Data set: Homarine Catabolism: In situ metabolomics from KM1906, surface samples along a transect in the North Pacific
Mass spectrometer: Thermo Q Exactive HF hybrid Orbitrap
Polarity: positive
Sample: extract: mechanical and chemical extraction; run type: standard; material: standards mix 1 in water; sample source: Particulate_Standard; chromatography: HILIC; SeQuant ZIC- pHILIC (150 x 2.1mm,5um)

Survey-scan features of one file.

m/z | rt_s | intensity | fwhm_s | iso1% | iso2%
87.045 | 697 | 4.3e6 | 16 | 5 | 1
128.071 | 697 | 1.7e5 | 15 | - | -
68.050 | 697 | 1.6e5 | 17 | - | -
127.039 | 697 | 1.4e5 | 15 | - | -
360.150 | 698 | 1.4e6 | 15 | 16 | -
145.050 | 698 | 1.4e5 | 15 | - | -
365.093 | 699 | 2.2e5 | 15 | 29 | -
111.039 | 701 | 1.6e5 | 78 | - | -
75.056 | 702 | 3.1e5 | 290 | - | -
168.044 | 702 | 5.0e6 | 15 | 3 | 5
231.040 | 702 | 2.9e5 | 15 | 14 | 21
136.043 | 702 | 1.3e5 | 30 | - | -
269.062 | 703 | 4.5e5 | 36 | 11 | -
101.025 | 703 | 1.2e5 | 7 | - | -
190.026 | 704 | 1.7e5 | 15 | - | -
94.547 | 705 | 2.1e5 | 39 | - | -
116.071 | 706 | 1.5e5 | 18 | - | -
134.045 | 707 | 2.9e5 | 12 | - | -
239.099 | 707 | 1.5e5 | 19 | - | -
60.058 | 707 | 1.3e5 | 27 | - | -
70.066 | 708 | 2.0e5 | 30 | - | -
198.085 | 708 | 1.3e5 | 18 | - | -
114.055 | 708 | 1.2e5 | 17 | - | -
176.103 | 709 | 6.2e6 | 19 | 6 | 1
113.071 | 709 | 5.1e5 | 20 | - | -
159.076 | 710 | 4.1e6 | 19 | 7 | 1
76.040 | 713 | 2.9e5 | 20 | - | -
177.059 | 713 | 1.9e5 | 19 | 19 | -
110.072 | 714 | 2.1e5 | 24 | - | -
198.037 | 715 | 4.3e5 | 19 | - | -
134.045 | 715 | 3.9e5 | 21 | - | -
239.051 | 715 | 1.2e5 | 18 | 20 | -
176.055 | 716 | 3.1e6 | 21 | - | -
158.045 | 716 | 1.1e6 | 21 | - | -
221.113 | 716 | 1.7e5 | 20 | - | -
112.040 | 716 | 1.5e5 | 22 | - | -
83.061 | 717 | 5.5e5 | 16 | - | -
241.031 | 721 | 3.8e5 | 29 | - | -
82.538 | 722 | 2.1e5 | 72 | - | -
114.092 | 723 | 4.4e5 | 62 | - | -
184.073 | 726 | 4.2e6 | 34 | - | -
95.044 | 727 | 3.1e5 | 194 | - | -
273.119 | 728 | 7.0e5 | 21 | 15 | -
265.080 | 730 | 1.4e5 | 29 | - | -
124.087 | 731 | 2.7e5 | 12 | - | -
86.097 | 733 | 1.3e5 | 10 | - | -
185.077 | 734 | 2.3e5 | 32 | - | -
399.144 | 736 | 2.8e6 | 20 | 17 | 4
95.044 | 738 | 3.4e5 | 59 | - | -
83.061 | 741 | 6.5e5 | 43 | - | -
112.062 | 742 | 1.9e5 | 15 | - | -
114.092 | 751 | 4.0e5 | 14 | - | -
124.087 | 760 | 2.9e5 | 60 | - | -
95.050 | 760 | 1.3e5 | 42 | - | -
60.058 | 760 | 1.3e5 | 18 | - | -
102.034 | 762 | 1.8e5 | 134 | - | -
288.029 | 763 | 3.6e5 | 21 | - | -
60.058 | 764 | 1.3e5 | 20 | - | -
140.034 | 766 | 1.4e5 | 19 | - | -
247.003 | 766 | 1.4e5 | 20 | - | -
94.029 | 767 | 3.9e5 | 16 | 7 | -
117.045 | 767 | 1.9e5 | 20 | - | -
112.040 | 767 | 1.6e5 | 22 | - | -
168.029 | 768 | 9.2e6 | 21 | 8 | -
163.050 | 768 | 6.2e5 | 20 | - | -
114.092 | 770 | 4.7e5 | 45 | - | -
118.035 | 771 | 1.5e5 | 35 | - | -
98.985 | 779 | 2.2e5 | 11 | - | -
109.029 | 780 | 1.3e5 | 26 | - | -
312.040 | 783 | 3.6e5 | 56 | - | -
62.061 | 785 | 3.9e6 | 56 | - | -
98.985 | 786 | 2.5e5 | 43 | - | -
63.064 | 789 | 1.2e5 | 47 | - | -
112.062 | 790 | 2.3e5 | 12 | - | -
72.081 | 790 | 1.9e5 | 15 | - | -
82.538 | 791 | 2.7e5 | 65 | - | -
83.061 | 793 | 6.0e5 | 132 | - | -
95.044 | 795 | 3.5e5 | 11 | - | -
60.058 | 797 | 1.4e5 | 20 | - | -
88.076 | 798 | 2.6e5 | 156 | - | -
291.130 | 799 | 5.7e5 | 16 | - | -
95.050 | 800 | 1.5e5 | 43 | - | -
122.073 | 801 | 1.4e5 | 7 | - | -
114.092 | 803 | 4.7e5 | 23 | - | -
118.035 | 803 | 1.6e5 | 33 | - | -
60.058 | 803 | 1.4e5 | 28 | - | -
95.044 | 804 | 3.4e5 | 11 | - | -
122.073 | 804 | 2.3e5 | 5 | - | -
92.037 | 806 | 5.4e5 | 56 | - | -
60.065 | 810 | 3.4e5 | 6 | - | -
122.073 | 810 | 2.9e5 | 5 | 9 | -
122.006 | 813 | 3.9e5 | 245 | - | -
122.073 | 814 | 3.1e5 | 4 | - | -
82.538 | 814 | 2.9e5 | 22 | - | -
95.050 | 814 | 1.7e5 | 12 | - | -
95.044 | 815 | 3.1e5 | 6 | - | -
95.050 | 822 | 1.4e5 | 4 | - | -
82.538 | 826 | 2.6e5 | 20 | - | -
95.044 | 827 | 3.2e5 | 11 | - | -
124.087 | 829 | 2.7e5 | 282 | 7 | -
75.056 | 830 | 3.5e5 | 86 | - | -
94.546 | 831 | 3.1e5 | 144 | - | -
60.058 | 833 | 1.2e5 | 6 | - | -
95.050 | 835 | 1.4e5 | 5 | - | -
122.073 | 836 | 5.1e5 | 27 | 8 | 33
95.050 | 840 | 1.5e5 | 19 | - | -
122.073 | 846 | 4.3e5 | 6 | - | -
244.024 | 847 | 3.3e5 | 27 | - | -
202.997 | 850 | 3.3e5 | 26 | - | -
116.002 | 852 | 1.9e5 | 167 | - | -
221.008 | 855 | 1.3e5 | 24 | - | -
61.040 | 862 | 4.4e5 | 56 | - | -
60.058 | 862 | 1.3e5 | 55 | - | -
95.044 | 865 | 3.7e5 | 46 | - | -
104.107 | 874 | 3.6e5 | 5 | - | -
114.092 | 877 | 4.7e5 | 82 | - | -
95.050 | 878 | 1.7e5 | 32 | - | -
94.546 | 880 | 3.3e5 | 84 | - | -
104.071 | 884 | 6.0e5 | 12 | - | -
95.044 | 887 | 3.5e5 | 19 | - | -
102.022 | 888 | 3.2e5 | 163 | - | -
92.037 | 890 | 5.2e5 | 66 | - | -
104.071 | 897 | 5.4e5 | 15 | - | -
95.044 | 902 | 3.5e5 | 9 | - | -
75.056 | 903 | 3.5e5 | 62 | - | -
83.061 | 904 | 5.2e5 | 59 | - | -
140.021 | 905 | 1.4e5 | 306 | - | -
104.071 | 907 | 5.1e5 | 21 | - | -
95.044 | 909 | 3.4e5 | 13 | - | -
122.007 | 916 | 3.9e5 | 62 | - | -
112.062 | 919 | 3.1e5 | 11 | - | -
119.069 | 919 | 2.3e5 | 325 | - | -
72.081 | 919 | 1.9e5 | 14 | - | -
95.061 | 919 | 1.2e5 | 10 | - | -
143.030 | 920 | 1.4e5 | 38 | - | -
95.044 | 921 | 3.4e5 | 47 | - | -
95.050 | 923 | 2.2e5 | 53 | - | -
104.107 | 924 | 2.7e7 | 42 | - | -
105.104 | 925 | 1.2e5 | 21 | - | -
114.092 | 926 | 4.8e5 | 43 | - | -
86.061 | 926 | 1.6e5 | 189 | - | -
102.034 | 927 | 2.1e5 | 253 | - | -
105.111 | 929 | 1.4e6 | 40 | 4 | -
244.112 | 930 | 9.1e5 | 45 | - | -
92.037 | 930 | 4.7e5 | 36 | - | -
102.022 | 931 | 3.1e5 | 44 | - | -
60.058 | 933 | 1.6e5 | 52 | - | -
94.546 | 935 | 3.2e5 | 115 | - | -
104.071 | 938 | 5.2e5 | 17 | - | -
133.097 | 943 | 6.8e5 | 8 | - | -
140.004 | 944 | 3.4e5 | 270 | - | -
115.087 | 947 | 1.4e5 | 24 | - | -
116.071 | 954 | 4.4e5 | 32 | - | -
163.108 | 954 | 3.2e5 | 34 | - | -
133.097 | 955 | 8.1e5 | 24 | - | -
104.071 | 955 | 4.7e5 | 7 | 7 | -
70.066 | 955 | 1.6e5 | 53 | - | -
102.022 | 956 | 3.1e5 | 24 | - | -
95.050 | 959 | 1.9e5 | 28 | - | -
60.058 | 960 | 1.5e5 | 19 | - | -
92.037 | 965 | 3.9e5 | 201 | - | -
112.062 | 965 | 1.3e5 | 13 | - | -
118.035 | 966 | 2.5e5 | 171 | - | -
95.044 | 969 | 3.5e5 | 14 | - | -
133.097 | 975 | 2.8e5 | 13 | - | -
82.538 | 976 | 3.4e5 | 170 | - | -
104.107 | 976 | 3.0e5 | 22 | - | -
116.002 | 976 | 2.3e5 | 150 | - | -
83.061 | 977 | 4.3e5 | 29 | - | -
95.050 | 978 | 1.7e5 | 21 | - | -
116.071 | 978 | 1.4e5 | 16 | - | -
118.035 | 979 | 2.6e5 | 5 | - | -
60.058 | 981 | 1.2e5 | 26 | - | -
95.044 | 983 | 3.4e5 | 18 | - | -
102.022 | 984 | 3.1e5 | 40 | - | -
61.040 | 986 | 5.3e5 | 120 | - | -
104.071 | 986 | 4.8e5 | 48 | - | -
83.061 | 996 | 4.8e5 | 18 | - | -
60.045 | 1000 | 5.5e5 | 269 | - | -
118.035 | 1001 | 2.6e5 | 46 | - | -
62.061 | 1003 | 4.5e5 | 26 | - | -
95.044 | 1006 | 3.5e5 | 15 | - | -
104.071 | 1008 | 3.9e5 | 4 | - | -
114.092 | 1010 | 4.8e5 | 102 | - | -
104.071 | 1013 | 4.3e5 | 15 | - | -
102.022 | 1014 | 3.3e5 | 17 | - | -
83.061 | 1016 | 4.3e5 | 55 | - | -
82.538 | 1019 | 3.4e5 | 25 | - | -
102.022 | 1024 | 3.3e5 | 13 | - | -
95.044 | 1029 | 3.6e5 | 6 | - | -
104.071 | 1032 | 4.2e5 | 37 | - | -
75.056 | 1037 | 3.9e5 | 15 | - | -
62.061 | 1040 | 3.7e5 | 18 | - | -
82.538 | 1042 | 3.3e5 | 27 | - | -
61.040 | 1043 | 6.2e5 | 74 | - | -
84.012 | 1043 | 4.1e5 | 336 | - | -
102.022 | 1043 | 3.4e5 | 21 | - | -
62.061 | 1044 | 3.7e5 | 32 | - | -
95.044 | 1045 | 3.6e5 | 30 | - | -
119.069 | 1048 | 1.8e5 | 43 | - | -
